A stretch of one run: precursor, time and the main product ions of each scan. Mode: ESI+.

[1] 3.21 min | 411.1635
149.0954 1
249.1096 3
265.0773 1
367.1043 3
409.1835 17
411.1629 100

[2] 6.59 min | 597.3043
98.9856 8
155.0076 11
173.0201 8
261.0378 9
263.2355 7
335.0746 6
337.2746 100
338.2800 22

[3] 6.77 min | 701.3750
522.2545 5
539.3192 11
643.9986 7
701.3713 100

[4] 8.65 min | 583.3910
583.3911 100

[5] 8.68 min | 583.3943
558.0304 5
583.3942 100

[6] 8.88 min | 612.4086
612.3294 5
612.4125 100

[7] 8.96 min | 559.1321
207.0373 2
223.0645 7
224.0630 4
225.0590 5
226.0451 3
226.0656 3
227.0404 3
283.0512 2
285.0156 2
286.0044 2
287.0063 4
299.0611 5
300.0664 5
301.0621 5
302.0691 2
355.0681 3
356.0668 3
357.0683 6
358.0651 4
359.0716 2
373.1055 3
374.1021 2
559.1306 100

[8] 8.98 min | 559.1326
223.0650 9
224.0607 3
225.0447 4
225.0635 6
227.0482 3
268.9935 3
281.0493 4
283.0504 3
284.9910 3
299.0611 3
300.0573 4
301.0616 7
355.0651 3
357.0710 6
559.1318 100

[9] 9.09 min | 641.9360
641.4351 100
641.9376 62

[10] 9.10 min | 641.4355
271.6070 5
447.2981 6
641.4362 100

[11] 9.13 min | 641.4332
303.1402 12
641.4366 100

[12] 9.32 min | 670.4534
447.3065 4
622.0276 26
623.0378 4
670.4567 100

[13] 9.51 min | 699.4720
184.0736 100
699.4734 40

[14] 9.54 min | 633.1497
73.0489 2
149.0466 2
223.0641 10
224.0677 4
225.0555 6
226.0475 3
227.0423 3
266.9966 3
268.9844 2
281.0500 3
282.0525 3
283.0494 3
285.0104 6
286.0108 5
287.0084 6
297.0839 2
299.0609 7
300.0667 4
301.0605 6
302.0630 2
343.0138 2
355.0708 11
356.0692 9
357.0667 21
358.0674 5
359.0293 3
359.0708 3
361.0293 4
362.0307 2
371.0963 2
372.1054 2
373.0976 4
374.1082 2
375.0798 1
431.0912 2
633.1503 100

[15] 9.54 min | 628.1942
149.0464 9
167.0562 5
207.0334 7
223.0640 56
224.0661 8
225.0441 18
266.9988 14
281.0499 15
282.0522 6
285.0100 39
286.0109 8
287.0045 4
297.0830 8
299.0625 50
300.0643 11
301.0602 5
341.0186 8
355.0705 100
356.0710 35
357.0695 22
358.0664 6
359.0280 27
360.0299 8
371.1015 25
372.0983 7
373.0892 5
429.0898 10
430.0876 4

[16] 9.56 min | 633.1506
73.0475 3
223.0643 9
224.0630 6
225.0532 3
226.0646 2
227.0448 2
266.9977 2
281.0513 2
283.0508 3
285.0091 5
287.0105 6
299.0601 4
300.0662 3
301.0614 6
355.0671 8
356.0681 3
357.0701 17
358.0724 4
431.0935 3
630.6634 2
633.1523 100

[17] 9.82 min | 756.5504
184.0733 100
306.2789 6
756.5491 11

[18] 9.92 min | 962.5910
681.3434 5
682.3456 2
683.3652 6
684.3654 3
736.5303 1
799.5305 1
962.5879 100

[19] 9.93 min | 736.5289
306.2790 17
307.2812 2
575.5083 2
597.4967 2
736.5342 100

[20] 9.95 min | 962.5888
681.3433 5
682.3511 4
683.3561 4
736.5267 2
962.5894 100

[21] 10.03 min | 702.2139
149.0425 12
167.0567 8
184.0738 39
207.0322 4
223.0642 52
224.0663 11
225.0459 16
226.0461 4
267.0021 11
281.0521 18
282.0470 5
283.0456 5
285.0098 29
286.0121 10
297.0817 14
298.0799 4
299.0623 52
300.0621 13
301.0640 8
341.0165 16
355.0689 100
356.0721 42
357.0670 19
359.0277 40
360.0301 15
361.0256 8
371.0998 35
372.1020 12
373.0907 9
374.0797 5
415.0356 6
429.0909 24
430.0930 9
431.0867 6
445.1223 8

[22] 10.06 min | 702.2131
73.0485 6
149.0461 13
167.0545 8
184.0738 50
207.0345 7
223.0638 51
224.0648 8
225.0438 18
266.9998 7
281.0513 24
282.0547 5
285.0106 30
286.0114 4
297.0838 8
299.0642 47
300.0634 7
301.0580 6
341.0172 7
355.0698 100
356.0692 33
357.0687 20
359.0285 41
360.0280 13
361.0262 12
365.1100 6
371.1043 28
372.0965 9
373.0999 8
429.0878 19
430.0911 15
445.1249 8
603.5323 8

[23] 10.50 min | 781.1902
149.0447 3
184.0748 12
207.0320 1
223.0643 7
224.0645 4
225.0600 4
266.9997 1
281.0515 2
283.0509 1
285.0113 4
286.0091 2
287.0063 2
297.0810 1
299.0645 7
300.0659 4
301.0597 5
341.0163 1
342.0171 1
355.0694 14
356.0726 10
357.0678 9
358.0675 4
359.0266 4
359.0676 1
360.0293 2
361.0265 6
371.1011 2
372.1037 2
373.1007 4
429.0922 2
430.0915 2
431.0846 4
432.0885 2
445.1212 1
447.1205 2
781.1868 100

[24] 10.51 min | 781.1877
149.0466 3
167.0562 1
184.0739 13
185.0756 2
223.0637 7
224.0682 2
225.0458 2
227.0420 1
266.9985 1
268.9945 1
281.0488 3
285.0096 5
286.0095 2
287.0063 4
297.0849 2
299.0609 8
300.0637 5
301.0611 4
341.0124 2
342.0262 2
343.0206 2
355.0702 15
356.0701 10
357.0668 11
358.0718 3
359.0300 5
359.0709 2
360.0278 5
361.0325 3
371.1013 3
372.1009 4
373.0995 5
430.0893 3
431.0862 4
447.1162 2
781.1863 100

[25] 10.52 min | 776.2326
73.0467 5
149.0455 6
184.0735 6
223.0640 43
224.0637 8
225.0449 6
267.0006 4
281.0510 22
282.0501 4
285.0111 20
286.0094 7
297.0828 9
298.0834 5
299.0627 39
300.0634 10
301.0610 5
341.0158 13
355.0703 100
356.0706 30
357.0690 19
358.0666 4
359.0296 30
360.0307 9
361.0345 7
371.1022 26
372.1024 10
373.0979 6
415.0365 4
429.0859 17
430.0895 12
431.0864 4
445.1208 8
446.1227 5
503.1064 6
633.5065 5

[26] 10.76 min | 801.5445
184.0705 2
263.2421 1
284.8240 1
285.8220 1
337.2717 1
338.2751 2
355.2824 1
500.3316 1
521.3083 18
522.3140 3
523.3174 1
633.5060 7
634.5168 3
635.5149 1
659.5978 1
801.5476 100

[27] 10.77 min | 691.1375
80.9463 3
190.9024 16
223.0658 8
224.0657 5
225.0446 9
281.0567 3
299.0645 11
300.0645 3
301.0627 4
355.0727 8
356.0700 4
357.0664 10
365.1122 4
373.0851 3
547.4728 4
689.2426 3
691.1365 100

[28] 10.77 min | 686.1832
190.9020 16
223.0639 59
224.0644 11
225.0423 30
226.0470 8
267.0020 10
281.0522 34
282.0540 12
284.8154 7
285.0082 19
286.0055 8
297.0844 9
299.0636 37
300.0642 9
301.0589 6
355.0709 100
356.0688 26
357.0723 18
358.0701 6
359.0269 15
360.0235 6
371.1034 26
372.1028 6
373.0939 7
429.0895 17
430.0962 8
431.0909 5
683.4601 5

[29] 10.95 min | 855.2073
149.0463 4
167.0579 5
223.0651 12
224.0634 5
225.0483 5
281.0496 7
283.0505 3
285.0103 10
286.0099 5
287.0054 4
297.0837 4
298.0892 3
299.0622 11
300.0617 6
301.0620 7
341.0198 7
342.0212 3
343.0110 4
355.0713 37
356.0724 28
357.0692 29
358.0688 5
359.0291 12
360.0291 12
361.0281 10
371.1046 11
372.1029 7
373.0992 10
374.0953 3
429.0919 6
430.0874 8
431.0870 9
432.0876 4
445.1209 3
447.1156 3
855.2048 100

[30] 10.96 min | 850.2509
167.0557 6
223.0642 26
224.0639 5
225.0446 7
239.0965 4
267.0021 6
281.0510 10
285.0107 15
297.0833 7
299.0621 33
300.0643 7
301.0612 5
341.0176 9
342.0207 6
355.0703 100
356.0715 34
357.0683 18
359.0289 32
360.0298 11
361.0258 6
371.1017 40
372.1042 11
373.0993 7
415.0406 6
416.0395 4
429.0880 30
430.0909 9
431.0871 5
445.1191 12
446.1217 5
503.1113 4

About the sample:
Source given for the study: food metagenome
Instrument: maXis
Study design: A survey of commercially available and homemade beverages (beer, wine, spirits, coffee, tea, milk, juices, soda, kombucha) profiled by untargeted LC-MS/MS for a global foodomics reference. Samples are different beverage types without designed replicates or interventions.
Preparation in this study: Standard global foodomics ethanol extraction; C18 reversed-phase UHPLC; Bruker maXis Impact QTOF, positive polarity LC-MS/MS.
Run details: beverage category: mineral water; extract: ethanol extraction; method: C18 RP-UHPLC, positive mode, Bruker maXis Impact; material: san pellegrino; aranciata rosa
Study: GFOP beverage
Repository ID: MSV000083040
